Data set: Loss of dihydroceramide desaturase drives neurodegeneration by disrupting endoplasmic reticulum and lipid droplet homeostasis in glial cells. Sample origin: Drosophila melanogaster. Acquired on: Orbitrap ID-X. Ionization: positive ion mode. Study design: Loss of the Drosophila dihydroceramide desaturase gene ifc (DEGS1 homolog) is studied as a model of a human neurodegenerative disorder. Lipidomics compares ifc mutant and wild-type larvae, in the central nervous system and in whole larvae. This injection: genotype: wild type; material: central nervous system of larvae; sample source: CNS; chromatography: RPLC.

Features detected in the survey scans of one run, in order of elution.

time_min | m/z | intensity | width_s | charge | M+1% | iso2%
23.15 | 939.813 | 7.0e4 | 4 | 1 | 61 | -
23.15 | 920.718 | 4.2e4 | 5 | - | - | -
23.16 | 982.879 | 2.6e5 | 5 | 1 | 68 | 23
23.16 | 954.848 | 5.0e4 | 5 | 1 | 73 | -
23.16 | 782.723 | 4.7e4 | 9 | - | - | -
23.17 | 903.741 | 3.3e5 | 5 | 1 | 62 | 19
23.17 | 925.797 | 1.8e5 | 5 | - | - | -
23.18 | 808.739 | 6.8e4 | 9 | - | - | -
23.19 | 919.715 | 7.1e4 | 5 | - | - | -
23.19 | 836.769 | 5.1e4 | 10 | 1 | 69 | -
23.21 | 863.789 | 4.7e4 | 6 | - | - | -
23.23 | 834.754 | 1.1e5 | 8 | 1 | 60 | -
23.23 | 862.785 | 7.8e4 | 6 | - | - | -
23.26 | 888.801 | 9.2e4 | 5 | 1 | 61 | -
23.27 | 860.770 | 1.0e5 | 6 | 1 | 69 | -
23.30 | 886.786 | 4.3e4 | 6 | 1 | 58 | -
23.37 | 796.739 | 8.6e4 | 6 | 1 | 71 | 22
23.37 | 825.770 | 4.2e4 | 7 | - | - | -
23.39 | 892.832 | 2.9e5 | 5 | 1 | 67 | -
23.39 | 827.710 | 2.3e5 | 5 | 1 | 66 | 17
23.39 | 843.684 | 4.6e4 | 5 | 1 | 58 | -
23.39 | 906.848 | 2.0e5 | 5 | 1 | 67 | 24
23.40 | 889.797 | 1.1e5 | 5 | 1 | 51 | -
23.40 | 935.874 | 4.1e4 | 5 | - | - | -
23.41 | 869.699 | 1.4e5 | 5 | 1 | 63 | 23
23.41 | 890.817 | 5.3e4 | 6 | 1 | 78 | -
23.43 | 1308.363 | 1.6e5 | 6 | 1 | 54 | 28
23.44 | 938.703 | 7.4e4 | 6 | 1 | 56 | -
23.45 | 895.715 | 1.6e5 | 5 | 1 | 61 | 22
23.45 | 964.718 | 8.1e4 | 5 | 1 | 59 | -
23.46 | 937.699 | 4.0e4 | 4 | - | - | -
23.46 | 915.813 | 9.9e4 | 5 | 1 | 43 | -
23.46 | 916.833 | 6.4e4 | 4 | 1 | 84 | -
23.47 | 1317.379 | 3.2e5 | 6 | - | - | -
23.47 | 905.757 | 2.4e5 | 5 | 1 | 67 | -
23.47 | 882.751 | 4.1e4 | 5 | - | - | -
23.48 | 970.879 | 3.1e5 | 5 | 1 | 72 | 22
23.48 | 984.895 | 2.1e5 | 4 | 1 | 67 | 30
23.48 | 956.864 | 5.0e4 | 4 | 1 | 71 | -
23.48 | 927.812 | 1.3e5 | 5 | - | - | -
23.49 | 921.730 | 4.6e4 | 5 | 1 | 75 | -
23.50 | 907.763 | 4.8e4 | 5 | 1 | 28 | -
23.56 | 810.754 | 6.3e4 | 9 | - | - | -
23.56 | 838.785 | 5.5e4 | 7 | - | - | -
23.56 | 864.800 | 4.4e4 | 9 | 1 | 68 | -
23.57 | 836.770 | 5.5e4 | 10 | - | - | -
23.60 | 862.785 | 6.9e4 | 7 | 1 | 54 | -
23.62 | 890.816 | 5.6e4 | 6 | 1 | 58 | 23
23.64 | 1392.398 | 3.2e5 | 6 | 1 | 106 | 86
23.64 | 1391.397 | 2.1e5 | 6 | - | - | -
23.75 | 824.770 | 1.2e5 | 9 | 1 | 55 | 22
23.75 | 920.864 | 2.1e5 | 5 | 1 | 69 | 20
23.75 | 855.741 | 1.5e5 | 5 | 1 | 58 | 19
23.75 | 934.879 | 1.4e5 | 4 | 1 | 63 | 22
23.75 | 897.731 | 6.4e4 | 4 | 1 | 61 | -
23.76 | 960.895 | 3.3e5 | 4 | 1 | 64 | 24
23.77 | 881.757 | 3.3e5 | 4 | 1 | 64 | 22
23.77 | 917.829 | 5.5e4 | 4 | 1 | 51 | -
23.77 | 972.895 | 1.2e5 | 6 | - | - | -
23.77 | 986.910 | 7.9e4 | 5 | 1 | 89 | 26
23.79 | 907.772 | 1.1e5 | 5 | 1 | 61 | 20
23.79 | 973.898 | 8.2e4 | 5 | 1 | 34 | -
23.79 | 929.829 | 5.4e4 | 5 | - | - | -
23.82 | 1468.416 | 1.9e5 | 5 | 1 | 76 | -
23.82 | 1457.400 | 9.3e4 | 5 | - | - | -
23.84 | 1465.416 | 1.6e5 | 5 | 1 | 145 | -
23.84 | 1470.414 | 8.2e4 | 5 | 1 | 58 | 26
23.84 | 1458.400 | 4.7e4 | 5 | 1 | 51 | -
23.86 | 838.785 | 4.3e4 | 9 | 1 | 72 | -
24.05 | 852.801 | 8.8e4 | 5 | - | - | -
24.06 | 880.831 | 7.3e4 | 5 | - | - | -
24.07 | 878.817 | 1.3e5 | 5 | 1 | 58 | -
24.07 | 904.832 | 1.3e5 | 5 | 1 | 68 | -
24.07 | 906.847 | 1.0e5 | 5 | 1 | 67 | 24
24.07 | 853.804 | 5.2e4 | 6 | - | - | -
24.07 | 881.835 | 4.4e4 | 6 | - | - | -
24.09 | 932.864 | 9.1e4 | 4 | 1 | 62 | 24
24.11 | 618.513 | 4.6e4 | 2 | - | - | -
24.11 | 531.408 | 4.1e4 | 2 | - | - | -
24.18 | 253.239 | 5.4e4 | 39 | - | - | -
24.34 | 880.832 | 6.5e4 | 5 | 1 | 68 | -
24.34 | 908.863 | 6.4e4 | 5 | 1 | 54 | 30
24.59 | 936.895 | 4.5e4 | 4 | 1 | 61 | 28
24.60 | 908.864 | 5.7e4 | 5 | 1 | 63 | 27
25.04 | 225.209 | 7.3e4 | 20 | - | - | -
25.25 | 225.209 | 8.0e4 | 8 | - | - | -
25.35 | 225.209 | 9.0e4 | 6 | - | - | -
25.49 | 225.209 | 9.3e4 | 10 | - | - | -
25.62 | 225.209 | 8.5e4 | 8 | - | - | -
25.72 | 225.209 | 9.2e4 | 7 | - | - | -
